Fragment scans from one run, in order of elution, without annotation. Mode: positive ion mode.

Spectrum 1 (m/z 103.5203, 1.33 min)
n;MZ;Height
1;84.960;100
2;71.952;8
3;56.965;29

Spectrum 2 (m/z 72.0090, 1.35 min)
n;MZ;Height
1;69.525;71
2;69.027;40
3;68.526;5
4;60.996;24
5;60.958;21
6;60.520;100
7;60.022;49
8;59.999;13
9;59.521;15
10;58.998;5
11;57.058;20
12;55.055;54
13;51.515;7
14;51.017;4

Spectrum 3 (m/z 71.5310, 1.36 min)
n;MZ;Height
1;71.530;17
2;69.525;12
3;69.027;11
4;68.526;55
5;60.996;4
6;60.520;19
7;60.022;16
8;59.999;5
9;59.521;100
10;58.998;21
11;55.054;7
12;50.516;6

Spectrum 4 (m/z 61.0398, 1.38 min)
n;MZ;Height
1;61.040;100
2;56.965;2

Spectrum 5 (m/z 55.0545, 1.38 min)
n;MZ;Height
1;55.055;100
2;53.039;32
3;53.003;18

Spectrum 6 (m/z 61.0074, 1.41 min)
n;MZ;Height
1;56.965;100
2;53.068;18

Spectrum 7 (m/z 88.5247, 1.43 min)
n;MZ;Height
1;86.018;10
2;79.018;9
3;77.013;10
4;75.945;20
5;70.979;7
6;60.958;100
7;56.965;92

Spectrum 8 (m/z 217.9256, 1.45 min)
n;MZ;Height
1;92.079;5
2;91.980;17
3;90.976;19
4;80.948;100

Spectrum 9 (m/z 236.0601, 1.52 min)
n;MZ;Height
1;236.059;100
2;176.043;6
3;176.027;6
4;147.044;6
5;120.003;77
6;98.919;32
7;67.002;6

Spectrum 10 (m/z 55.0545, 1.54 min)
n;MZ;Height
1;55.054;100
2;53.039;37
3;53.003;18
4;51.023;2

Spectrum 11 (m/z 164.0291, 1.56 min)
n;MZ;Height
1;164.029;62
2;120.003;100
3;62.982;51

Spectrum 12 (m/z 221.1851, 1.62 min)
n;MZ;Height
1;203.052;100
2;104.107;68

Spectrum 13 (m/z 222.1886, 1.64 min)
n;MZ;Height
1;204.056;57
2;154.865;4
3;150.820;5
4;105.110;86
5;104.107;100
6;92.080;5
7;50.009;5

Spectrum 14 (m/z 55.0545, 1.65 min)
n;MZ;Height
1;55.054;100
2;53.039;39
3;53.003;17

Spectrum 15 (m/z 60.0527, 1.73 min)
n;MZ;Height
1;60.053;100
2;54.006;1

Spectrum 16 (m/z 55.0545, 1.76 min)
n;MZ;Height
1;55.055;100
2;53.039;39
3;53.003;16
4;51.023;2

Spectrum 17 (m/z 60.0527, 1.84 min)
n;MZ;Height
1;60.053;100
2;54.006;1

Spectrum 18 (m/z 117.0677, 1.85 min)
n;MZ;Height
1;71.068;100
2;70.065;28

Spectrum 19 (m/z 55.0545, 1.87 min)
n;MZ;Height
1;55.055;100
2;53.039;32
3;53.003;14

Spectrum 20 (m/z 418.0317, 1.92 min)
n;MZ;Height
1;382.055;100
2;364.041;6
3;338.063;6
4;279.016;12
5;278.008;91
6;271.973;33
7;253.972;15
8;235.953;6
9;191.971;6
10;187.977;23
11;173.961;69
12;169.966;26
13;149.961;9
14;131.950;7

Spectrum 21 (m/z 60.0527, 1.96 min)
n;MZ;Height
1;60.053;100
2;54.006;1

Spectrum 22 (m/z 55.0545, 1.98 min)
n;MZ;Height
1;55.054;100
2;53.039;36
3;53.002;15
4;51.023;2

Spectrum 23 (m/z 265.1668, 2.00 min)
n;MZ;Height
1;237.005;100
2;218.995;14
3;188.984;7
4;160.953;10
5;132.958;6
6;122.073;39
7;69.033;16

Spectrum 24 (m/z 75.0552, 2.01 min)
n;MZ;Height
1;75.055;36
2;72.937;9
3;58.029;100
4;57.034;9
5;56.942;4

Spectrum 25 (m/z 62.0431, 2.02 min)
n;MZ;Height
1;62.043;100
2;58.463;1

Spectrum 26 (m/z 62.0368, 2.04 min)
n;MZ;Height
1;62.037;100
2;53.847;3

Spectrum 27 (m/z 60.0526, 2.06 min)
n;MZ;Height
1;60.081;19
2;60.053;37
3;60.045;100

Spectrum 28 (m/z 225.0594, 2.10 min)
n;MZ;Height
1;225.062;100
2;209.028;15
3;207.996;70
4;207.012;11
5;182.976;14
6;134.860;11

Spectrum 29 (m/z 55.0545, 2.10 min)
n;MZ;Height
1;55.055;100
2;53.039;35
3;53.003;14

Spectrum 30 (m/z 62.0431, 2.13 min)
n;MZ;Height
1;62.043;100
2;54.366;2

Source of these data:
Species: Homo sapiens
Preparation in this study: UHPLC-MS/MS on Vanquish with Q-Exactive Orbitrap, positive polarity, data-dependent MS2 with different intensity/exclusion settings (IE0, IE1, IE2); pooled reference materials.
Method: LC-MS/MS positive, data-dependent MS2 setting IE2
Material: serum (reference material SRM 971)
Dataset: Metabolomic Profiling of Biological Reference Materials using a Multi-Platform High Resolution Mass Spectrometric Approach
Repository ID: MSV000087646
